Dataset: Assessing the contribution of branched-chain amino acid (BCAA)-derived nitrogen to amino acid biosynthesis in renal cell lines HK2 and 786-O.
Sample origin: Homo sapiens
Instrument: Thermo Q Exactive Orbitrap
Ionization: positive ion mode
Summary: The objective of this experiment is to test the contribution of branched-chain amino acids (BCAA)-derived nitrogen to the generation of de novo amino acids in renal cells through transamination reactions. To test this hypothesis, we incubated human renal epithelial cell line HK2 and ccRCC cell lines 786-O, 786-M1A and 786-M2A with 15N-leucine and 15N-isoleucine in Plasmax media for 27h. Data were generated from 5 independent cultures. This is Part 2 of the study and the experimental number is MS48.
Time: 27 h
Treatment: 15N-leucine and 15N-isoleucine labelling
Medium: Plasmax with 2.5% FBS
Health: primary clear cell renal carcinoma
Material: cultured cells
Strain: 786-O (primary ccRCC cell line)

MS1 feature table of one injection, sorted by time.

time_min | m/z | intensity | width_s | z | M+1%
1.96 | 435.213 | 1.4e5 | 27 | - | -
1.96 | 419.314 | 9.8e4 | 57 | - | -
1.96 | 203.955 | 9.4e4 | 12 | - | -
1.99 | 155.106 | 1.1e5 | 93 | - | -
1.99 | 205.085 | 1.0e5 | 10 | - | -
1.99 | 249.184 | 9.3e4 | 8 | - | -
1.99 | 254.993 | 8.7e4 | 42 | - | -
1.99 | 103.086 | 8.4e4 | 34 | - | -
2.01 | 152.128 | 2.1e5 | 53 | - | -
2.01 | 272.257 | 1.5e5 | 48 | - | -
2.01 | 108.080 | 1.4e5 | 66 | - | -
2.01 | 141.091 | 1.1e5 | 27 | - | -
2.01 | 152.106 | 9.1e4 | 24 | - | -
2.01 | 215.163 | 8.5e4 | 25 | - | -
2.03 | 253.154 | 7.6e5 | 45 | - | -
2.03 | 282.278 | 4.1e5 | 33 | 1 | 24
2.03 | 273.090 | 2.9e5 | 27 | - | -
2.03 | 219.112 | 2.6e5 | 27 | - | -
2.03 | 322.270 | 1.3e5 | 14 | - | -
2.03 | 202.085 | 1.3e5 | 11 | - | -
2.05 | 298.273 | 3.9e5 | 33 | - | -
2.05 | 422.325 | 1.3e5 | 27 | - | -
2.05 | 196.125 | 9.9e4 | 9 | - | -
2.05 | 286.273 | 9.8e4 | 25 | - | -
2.05 | 348.989 | 9.0e4 | 33 | - | -
2.07 | 168.122 | 1.9e5 | 34 | - | -
2.07 | 110.060 | 1.8e5 | 35 | - | -
2.07 | 275.135 | 1.5e5 | 33 | - | -
2.07 | 250.987 | 1.2e5 | 40 | - | -
2.07 | 114.127 | 1.0e5 | 34 | - | -
2.07 | 232.111 | 1.0e5 | 10 | - | -
2.07 | 584.354 | 9.6e4 | 13 | - | -
2.07 | 228.268 | 9.4e4 | 25 | - | -
2.07 | 151.111 | 9.2e4 | 42 | - | -
2.07 | 247.226 | 8.8e4 | 37 | - | -
2.07 | 154.086 | 8.3e4 | 19 | - | -
2.09 | 115.094 | 3.1e5 | 37 | - | -
2.09 | 166.143 | 1.1e5 | 40 | - | -
2.13 | 326.377 | 8.3e5 | 20 | 1 | 24
2.13 | 269.052 | 1.1e5 | 16 | - | -
2.13 | 335.024 | 9.3e4 | 18 | - | -
2.15 | 104.107 | 9.3e4 | 34 | - | -
2.18 | 298.096 | 7.3e5 | 10 | - | -
2.18 | 299.092 | 1.9e5 | 11 | - | -
2.18 | 208.133 | 1.8e5 | 32 | - | -
2.18 | 199.180 | 8.1e4 | 39 | - | -
2.20 | 181.107 | 9.8e4 | 10 | - | -
2.20 | 253.053 | 8.3e4 | 11 | - | -
2.20 | 188.066 | 8.0e4 | 6 | - | -
2.22 | 231.072 | 1.3e5 | 15 | - | -
2.26 | 274.909 | 2.4e5 | 41 | - | -
2.26 | 167.092 | 1.1e5 | 16 | - | -
2.26 | 430.070 | 8.5e4 | 18 | - | -
2.30 | 318.899 | 8.9e4 | 34 | - | -
2.34 | 168.945 | 2.1e5 | 47 | - | -
2.34 | 144.927 | 1.3e5 | 44 | - | -
2.36 | 86.096 | 1.5e5 | 27 | - | -
2.36 | 134.027 | 9.5e4 | 26 | - | -
2.39 | 234.917 | 4.1e5 | 46 | - | -
2.45 | 276.195 | 5.5e5 | 42 | 1 | 19
2.45 | 310.234 | 3.1e5 | 88 | - | -
2.47 | 336.309 | 1.3e5 | 67 | - | -
2.47 | 483.407 | 9.0e4 | 40 | - | -
2.49 | 364.341 | 1.7e5 | 102 | - | -
2.49 | 236.915 | 1.0e5 | 16 | - | -
2.51 | 527.433 | 8.5e4 | 44 | - | -
2.53 | 289.255 | 1.6e5 | 58 | - | -
2.55 | 237.910 | 4.4e5 | 19 | - | -
2.55 | 198.185 | 2.2e5 | 139 | - | -
2.55 | 159.047 | 1.5e5 | 10 | - | -
2.55 | 251.174 | 1.4e5 | 31 | - | -
2.55 | 244.190 | 1.4e5 | 8 | - | -
2.55 | 117.102 | 9.2e4 | 27 | - | -
2.57 | 151.032 | 3.0e5 | 9 | - | -
2.57 | 502.291 | 1.4e5 | 8 | - | -
2.57 | 139.086 | 1.3e5 | 26 | - | -
2.57 | 556.440 | 1.3e5 | 48 | - | -
2.57 | 338.265 | 1.3e5 | 56 | - | -
2.57 | 324.844 | 1.1e5 | 10 | - | -
2.57 | 383.216 | 1.0e5 | 48 | - | -
2.57 | 482.323 | 8.6e4 | 5 | - | -
2.60 | 233.095 | 9.6e5 | 8 | - | -
2.60 | 343.294 | 8.4e5 | 6 | - | -
2.60 | 134.081 | 5.8e5 | 6 | - | -
2.60 | 316.283 | 5.3e5 | 11 | 1 | 20
2.60 | 496.338 | 5.2e5 | 5 | 1 | 24
2.60 | 302.304 | 4.9e5 | 8 | - | -
2.60 | 166.097 | 4.7e5 | 9 | - | -
2.60 | 313.175 | 3.8e5 | 23 | - | -
2.60 | 394.351 | 3.5e5 | 133 | 1 | 30
2.60 | 262.143 | 3.2e5 | 9 | - | -
2.60 | 240.170 | 3.2e5 | 11 | - | -
2.60 | 522.354 | 2.2e5 | 8 | - | -
2.60 | 446.258 | 2.1e5 | 5 | - | -
2.60 | 264.268 | 1.7e5 | 6 | - | -
2.60 | 466.327 | 1.6e5 | 8 | - | -
2.60 | 480.307 | 1.4e5 | 6 | - | -
2.60 | 233.149 | 1.4e5 | 15 | - | -
2.60 | 524.370 | 1.3e5 | 9 | - | -
2.60 | 212.164 | 1.2e5 | 6 | - | -
2.60 | 227.174 | 1.1e5 | 11 | - | -
2.60 | 270.180 | 1.1e5 | 18 | - | -
2.60 | 283.164 | 1.0e5 | 36 | - | -
2.60 | 231.123 | 9.7e4 | 13 | - | -
2.60 | 252.143 | 9.3e4 | 8 | - | -
2.60 | 371.325 | 9.1e4 | 5 | - | -
2.60 | 85.047 | 7.9e4 | 35 | - | -
2.62 | 306.180 | 8.6e5 | 6 | - | -
2.62 | 302.146 | 7.9e5 | 6 | - | -
2.62 | 247.166 | 6.6e5 | 5 | - | -
2.62 | 116.052 | 6.2e5 | 5 | - | -
2.62 | 318.299 | 6.2e5 | 6 | - | -
2.62 | 280.164 | 5.9e5 | 6 | - | -
2.62 | 402.232 | 5.2e5 | 5 | - | -
2.62 | 282.278 | 4.9e5 | 7 | 1 | 18
2.62 | 225.133 | 4.3e5 | 7 | - | -
2.62 | 267.144 | 3.7e5 | 5 | - | -
2.62 | 256.165 | 3.4e5 | 11 | - | -
2.62 | 260.127 | 3.3e5 | 5 | - | -
2.62 | 462.341 | 3.2e5 | 5 | - | -
2.62 | 335.156 | 3.2e5 | 28 | - | -
2.62 | 416.335 | 3.0e5 | 9 | - | -
2.62 | 96.044 | 2.9e5 | 5 | - | -
2.62 | 190.053 | 2.9e5 | 5 | - | -
2.62 | 127.086 | 2.8e5 | 13 | - | -
2.62 | 252.158 | 2.7e5 | 5 | - | -
2.62 | 400.243 | 2.6e5 | 43 | - | -
2.62 | 226.179 | 2.5e5 | 7 | - | -
2.62 | 267.106 | 2.5e5 | 5 | - | -
2.62 | 214.252 | 2.4e5 | 5 | - | -
2.62 | 245.034 | 2.3e5 | 5 | - | -
2.62 | 163.057 | 2.2e5 | 5 | - | -
2.62 | 237.123 | 2.2e5 | 5 | - | -
2.62 | 342.201 | 2.1e5 | 9 | - | -
2.62 | 193.133 | 2.0e5 | 15 | - | -
2.62 | 183.101 | 2.0e5 | 6 | - | -
2.62 | 399.211 | 1.9e5 | 6 | - | -
2.62 | 155.117 | 1.9e5 | 10 | - | -
2.62 | 257.098 | 1.8e5 | 9 | - | -
2.62 | 264.158 | 1.7e5 | 47 | - | -
2.62 | 187.143 | 1.5e5 | 6 | - | -
2.62 | 416.211 | 1.4e5 | 5 | - | -
2.62 | 453.342 | 1.3e5 | 7 | - | -
2.62 | 439.381 | 1.2e5 | 56 | - | -
2.62 | 172.169 | 9.1e4 | 30 | - | -
2.64 | 229.154 | 9.7e5 | 5 | - | -
2.64 | 213.073 | 9.3e5 | 9 | - | -
2.64 | 435.130 | 9.1e5 | 5 | - | -
2.64 | 260.185 | 7.7e5 | 5 | - | -
2.64 | 167.092 | 7.2e5 | 6 | - | -
2.64 | 423.227 | 6.5e5 | 5 | - | -
2.64 | 226.128 | 6.4e5 | 5 | - | -
2.64 | 228.122 | 6.1e5 | 5 | - | -
2.64 | 215.138 | 5.9e5 | 5 | - | -
2.64 | 203.048 | 5.8e5 | 5 | - | -
2.64 | 244.263 | 5.5e5 | 5 | - | -
2.64 | 122.096 | 5.4e5 | 6 | - | -
2.64 | 125.071 | 5.2e5 | 9 | - | -
2.64 | 192.068 | 5.1e5 | 5 | - | -
2.64 | 334.294 | 5.1e5 | 6 | - | -
2.64 | 297.153 | 4.9e5 | 5 | - | -
2.64 | 202.179 | 4.8e5 | 6 | - | -
2.64 | 284.133 | 4.8e5 | 5 | - | -
2.64 | 231.083 | 4.7e5 | 5 | - | -
2.64 | 170.117 | 4.6e5 | 6 | - | -
2.64 | 122.090 | 4.1e5 | 6 | 1 | 17
2.64 | 170.092 | 4.1e5 | 6 | - | -
2.64 | 240.107 | 3.5e5 | 6 | - | -
2.64 | 131.016 | 3.4e5 | 5 | - | -
2.64 | 277.094 | 3.4e5 | 6 | - | -
2.64 | 218.045 | 3.4e5 | 5 | - | -
2.64 | 328.159 | 3.3e5 | 5 | - | -
2.64 | 198.112 | 3.3e5 | 7 | - | -
2.64 | 191.091 | 3.2e5 | 6 | - | -
2.64 | 144.065 | 3.2e5 | 6 | - | -
2.64 | 165.113 | 3.1e5 | 6 | - | -
2.64 | 147.076 | 3.1e5 | 5 | - | -
2.64 | 102.037 | 3.0e5 | 4 | - | -
2.64 | 340.356 | 2.8e5 | 6 | - | -
2.64 | 217.154 | 2.8e5 | 5 | - | -
2.64 | 248.104 | 2.8e5 | 5 | - | -
2.64 | 186.094 | 2.7e5 | 4 | - | -
2.64 | 270.086 | 2.4e5 | 5 | - | -
2.64 | 188.127 | 2.4e5 | 7 | - | -
2.64 | 286.309 | 2.4e5 | 9 | - | -
2.64 | 273.094 | 2.4e5 | 5 | - | -
2.64 | 210.079 | 2.3e5 | 5 | - | -
2.64 | 154.086 | 2.2e5 | 5 | - | -
2.64 | 258.169 | 2.1e5 | 5 | - | -
2.64 | 225.123 | 2.0e5 | 9 | - | -
2.64 | 140.070 | 2.0e5 | 5 | - | -
2.64 | 210.109 | 1.9e5 | 5 | - | -
2.64 | 372.346 | 1.8e5 | 6 | - | -
2.64 | 440.147 | 1.7e5 | 6 | - | -
2.64 | 97.039 | 1.7e5 | 16 | - | -
2.64 | 302.195 | 1.5e5 | 6 | - | -
2.64 | 156.101 | 1.5e5 | 27 | - | -
2.64 | 157.097 | 1.4e5 | 5 | - | -
2.64 | 614.481 | 1.4e5 | 48 | - | -
2.64 | 212.127 | 1.3e5 | 11 | - | -
2.64 | 95.060 | 1.2e5 | 61 | - | -
2.64 | 460.237 | 1.2e5 | 6 | - | -
2.64 | 214.081 | 1.2e5 | 6 | - | -
2.64 | 227.102 | 1.2e5 | 49 | - | -
2.64 | 152.070 | 1.1e5 | 5 | - | -
2.64 | 504.263 | 1.0e5 | 5 | - | -
2.64 | 344.314 | 9.8e4 | 46 | - | -
2.64 | 227.126 | 9.0e4 | 9 | - | -
2.66 | 231.072 | 4.2e5 | 9 | - | -
2.66 | 304.211 | 3.5e5 | 9 | - | -
2.66 | 188.066 | 3.2e5 | 5 | - | -
2.66 | 168.065 | 2.9e5 | 7 | - | -
2.66 | 121.039 | 2.8e5 | 5 | - | -
2.66 | 139.050 | 2.6e5 | 10 | - | -
2.66 | 142.122 | 2.6e5 | 109 | - | -
2.66 | 245.062 | 2.5e5 | 5 | - | -
2.66 | 163.096 | 2.5e5 | 5 | - | -
2.66 | 100.021 | 2.4e5 | 5 | - | -
2.66 | 150.054 | 1.7e5 | 6 | - | -
2.66 | 144.138 | 1.2e5 | 14 | - | -
2.66 | 272.184 | 1.1e5 | 10 | - | -
2.66 | 153.102 | 1.1e5 | 7 | - | -
2.66 | 124.075 | 8.9e4 | 14 | - | -
2.68 | 203.138 | 4.3e5 | 10 | - | -
2.68 | 269.052 | 3.8e5 | 9 | - | -
2.68 | 250.050 | 3.4e5 | 44 | - | -
2.68 | 158.081 | 1.9e5 | 27 | - | -
2.68 | 250.092 | 1.9e5 | 6 | - | -
2.68 | 261.159 | 1.2e5 | 15 | - | -
2.68 | 733.400 | 9.1e4 | 7 | - | -
2.70 | 216.066 | 5.3e5 | 30 | - | -
2.70 | 86.060 | 4.6e5 | 99 | - | -
2.70 | 172.096 | 3.5e5 | 50 | - | -
2.70 | 335.024 | 1.7e5 | 10 | - | -
2.70 | 187.096 | 8.6e4 | 13 | - | -
2.70 | 138.055 | 8.3e4 | 8 | - | -
2.74 | 128.070 | 1.6e5 | 19 | - | -
2.74 | 252.108 | 1.1e5 | 6 | - | -
2.76 | 146.165 | 8.1e5 | 49 | - | -
2.76 | 244.153 | 6.6e5 | 10 | 1 | 14
2.76 | 212.084 | 1.1e5 | 10 | - | -
2.79 | 245.117 | 1.1e5 | 18 | - | -
2.79 | 115.123 | 8.8e4 | 44 | - | -
2.81 | 98.984 | 5.7e5 | 33 | - | -
2.81 | 90.055 | 2.1e5 | 6 | - | -
2.81 | 129.138 | 1.1e5 | 53 | - | -
2.81 | 88.021 | 1.0e5 | 14 | - | -
2.81 | 406.201 | 1.0e5 | 23 | - | -
2.81 | 242.138 | 8.9e4 | 9 | - | -
2.81 | 584.471 | 8.5e4 | 40 | - | -
2.83 | 159.062 | 1.4e5 | 13 | - | -
2.83 | 220.169 | 1.2e5 | 43 | - | -
2.83 | 98.022 | 1.2e5 | 17 | - | -
2.85 | 191.048 | 7.2e5 | 17 | 1 | 5
2.85 | 150.112 | 5.4e5 | 21 | - | -
2.85 | 309.325 | 4.1e5 | 22 | - | -
2.85 | 220.138 | 1.8e5 | 16 | - | -
2.85 | 242.110 | 1.8e5 | 14 | - | -
2.85 | 138.066 | 1.7e5 | 56 | - | -
2.85 | 236.072 | 1.3e5 | 39 | - | -
2.85 | 220.075 | 9.5e4 | 9 | - | -
2.87 | 264.081 | 3.7e5 | 17 | - | -
2.87 | 90.055 | 2.2e5 | 13 | - | -
2.87 | 132.065 | 1.7e5 | 21 | - | -
2.87 | 254.993 | 1.2e5 | 15 | - | -
2.87 | 435.175 | 8.9e4 | 12 | - | -
2.87 | 315.157 | 8.8e4 | 38 | - | -
2.89 | 324.090 | 1.0e6 | 16 | - | -
2.89 | 184.096 | 9.1e5 | 16 | - | -
2.89 | 461.209 | 5.7e5 | 12 | 1 | 23
2.89 | 221.115 | 5.6e5 | 16 | - | -
2.89 | 258.073 | 5.5e5 | 17 | 1 | 19
2.89 | 246.113 | 4.1e5 | 16 | - | -
2.89 | 453.186 | 3.8e5 | 17 | - | -
2.89 | 323.094 | 3.1e5 | 17 | - | -
2.89 | 346.072 | 2.5e5 | 16 | - | -
2.89 | 173.080 | 2.4e5 | 14 | - | -
2.89 | 85.027 | 1.5e5 | 9 | - | -
2.89 | 370.045 | 1.3e5 | 16 | - | -
2.89 | 212.105 | 1.0e5 | 21 | - | -
2.91 | 233.151 | 2.3e5 | 14 | - | -
2.91 | 323.180 | 1.8e5 | 16 | - | -
2.91 | 304.073 | 1.8e5 | 16 | - | -
2.91 | 160.096 | 1.2e5 | 31 | - | -
2.91 | 243.096 | 1.2e5 | 16 | - | -
2.91 | 238.164 | 9.6e4 | 5 | - | -
2.91 | 310.328 | 9.5e4 | 18 | - | -
2.91 | 136.105 | 8.6e4 | 43 | - | -
2.91 | 261.242 | 8.0e4 | 18 | - | -
2.93 | 220.108 | 7.5e5 | 16 | - | -
2.93 | 220.082 | 3.7e5 | 10 | - | -
2.93 | 232.116 | 1.7e5 | 13 | - | -
2.93 | 193.094 | 1.1e5 | 41 | - | -
2.93 | 103.086 | 8.5e4 | 43 | - | -
2.96 | 305.123 | 6.2e5 | 18 | 1 | 17
2.96 | 220.207 | 1.9e5 | 16 | - | -
2.96 | 220.031 | 1.6e5 | 7 | - | -
2.96 | 208.117 | 1.4e5 | 18 | - | -
2.96 | 145.979 | 8.3e4 | 32 | - | -
2.98 | 98.984 | 6.3e5 | 14 | - | -
2.98 | 274.164 | 3.1e5 | 12 | - | -
2.98 | 220.025 | 1.3e5 | 7 | - | -
2.98 | 199.180 | 1.1e5 | 53 | - | -
2.98 | 247.143 | 1.1e5 | 8 | - | -
3.00 | 147.983 | 2.3e5 | 227 | - | -
3.00 | 142.086 | 1.8e5 | 34 | - | -
3.00 | 230.138 | 1.1e5 | 16 | - | -
3.00 | 200.200 | 1.0e5 | 29 | - | -
3.00 | 137.079 | 9.7e4 | 40 | - | -
3.00 | 188.175 | 8.2e4 | 31 | - | -
3.02 | 112.120 | 1.1e5 | 32 | - | -
3.02 | 254.159 | 8.6e4 | 10 | - | -
3.05 | 184.081 | 9.5e4 | 37 | - | -
3.05 | 185.153 | 8.4e4 | 30 | - | -
3.07 | 245.094 | 1.0e6 | 16 | 1 | 12
3.07 | 348.325 | 4.7e5 | 25 | - | -
3.07 | 165.075 | 3.4e5 | 18 | - | -
3.07 | 267.076 | 2.9e5 | 17 | - | -
3.07 | 122.081 | 1.0e5 | 27 | - | -
3.09 | 182.102 | 3.5e5 | 16 | - | -
3.09 | 187.057 | 3.2e5 | 18 | - | -
3.09 | 190.049 | 1.5e5 | 28 | - | -
3.09 | 171.076 | 1.2e5 | 14 | - | -
3.09 | 101.115 | 1.1e5 | 48 | - | -
3.11 | 276.179 | 6.4e5 | 14 | 1 | 17
3.11 | 198.087 | 2.8e5 | 17 | - | -
3.11 | 247.226 | 9.2e4 | 81 | - | -
3.13 | 316.187 | 9.5e4 | 22 | - | -
3.15 | 269.100 | 7.4e5 | 13 | 1 | 12
3.15 | 281.294 | 2.8e5 | 30 | 1 | 21
3.15 | 349.328 | 1.2e5 | 26 | - | -
3.15 | 144.927 | 1.1e5 | 44 | - | -
3.15 | 250.987 | 1.0e5 | 31 | - | -
3.17 | 234.917 | 3.4e5 | 54 | - | -
3.17 | 162.076 | 2.0e5 | 22 | - | -
3.17 | 97.991 | 1.9e5 | 95 | - | -
3.17 | 200.091 | 1.5e5 | 18 | - | -
3.17 | 88.050 | 9.5e4 | 26 | - | -
3.17 | 268.892 | 7.9e4 | 12 | - | -
3.20 | 112.050 | 1.4e5 | 29 | - | -
3.22 | 151.111 | 1.0e5 | 34 | - | -
3.22 | 120.065 | 8.1e4 | 18 | - | -
3.24 | 98.984 | 6.3e5 | 8 | - | -
3.24 | 274.909 | 1.8e5 | 40 | - | -
3.24 | 176.091 | 1.3e5 | 54 | - | -
3.24 | 139.050 | 1.1e5 | 15 | - | -
3.24 | 169.033 | 9.6e4 | 9 | - | -
3.26 | 114.055 | 4.0e5 | 8 | - | -
3.26 | 115.051 | 9.6e4 | 5 | - | -
3.26 | 350.986 | 9.4e4 | 26 | - | -
3.28 | 345.086 | 2.7e5 | 21 | 1 | 19
3.30 | 168.945 | 1.8e5 | 45 | - | -
3.30 | 260.148 | 1.7e5 | 15 | - | -
3.30 | 318.899 | 8.4e4 | 35 | - | -
3.32 | 137.058 | 4.7e5 | 9 | - | -
3.32 | 202.921 | 1.3e5 | 25 | - | -
3.32 | 96.044 | 1.2e5 | 13 | - | -
3.32 | 126.066 | 8.5e4 | 12 | - | -
3.35 | 141.065 | 2.3e5 | 22 | - | -
3.35 | 212.084 | 1.1e5 | 39 | - | -
3.35 | 250.118 | 9.3e4 | 44 | - | -
3.35 | 138.055 | 8.5e4 | 13 | - | -
3.35 | 213.159 | 7.9e4 | 23 | - | -
3.37 | 115.063 | 1.1e6 | 5 | - | -
3.37 | 187.999 | 1.4e5 | 38 | - | -
3.37 | 123.040 | 1.0e5 | 32 | - | -
3.37 | 219.136 | 9.7e4 | 15 | - | -
3.39 | 98.984 | 6.9e5 | 8 | - | -
3.39 | 114.032 | 2.7e5 | 8 | - | -
3.39 | 115.051 | 1.4e5 | 9 | - | -
3.39 | 188.957 | 8.5e4 | 45 | - | -
3.41 | 348.027 | 8.3e4 | 69 | - | -
3.43 | 249.106 | 1.0e6 | 10 | 1 | 10
3.43 | 352.197 | 3.1e5 | 17 | - | -
3.43 | 86.071 | 2.4e5 | 6 | - | -
3.43 | 228.122 | 2.3e5 | 11 | - | -
3.43 | 442.062 | 2.1e5 | 10 | - | -
3.43 | 440.066 | 1.9e5 | 13 | - | -
3.43 | 217.014 | 1.7e5 | 10 | - | -
3.43 | 200.127 | 8.2e4 | 22 | - | -
3.43 | 242.151 | 8.2e4 | 13 | - | -
3.45 | 135.101 | 1.0e6 | 8 | - | -
3.45 | 177.074 | 5.3e5 | 15 | - | -
3.45 | 152.022 | 3.4e5 | 15 | - | -
3.45 | 325.153 | 3.0e5 | 19 | - | -
3.45 | 155.092 | 2.1e5 | 10 | - | -
3.45 | 89.071 | 1.7e5 | 148 | - | -
3.45 | 538.161 | 1.3e5 | 48 | - | -
3.45 | 158.117 | 1.2e5 | 19 | - | -
3.45 | 333.176 | 1.0e5 | 10 | - | -
3.47 | 114.062 | 6.8e5 | 13 | - | -
3.47 | 114.071 | 3.3e5 | 14 | - | -
3.47 | 114.099 | 2.6e5 | 8 | - | -
3.47 | 147.114 | 1.1e5 | 14 | - | -
3.47 | 289.046 | 1.0e5 | 10 | - | -
3.47 | 143.106 | 9.2e4 | 50 | - | -
3.47 | 115.086 | 8.9e4 | 11 | - | -
3.47 | 158.030 | 8.3e4 | 6 | - | -
3.49 | 114.100 | 1.9e5 | 14 | - | -
3.49 | 208.063 | 1.1e5 | 13 | - | -
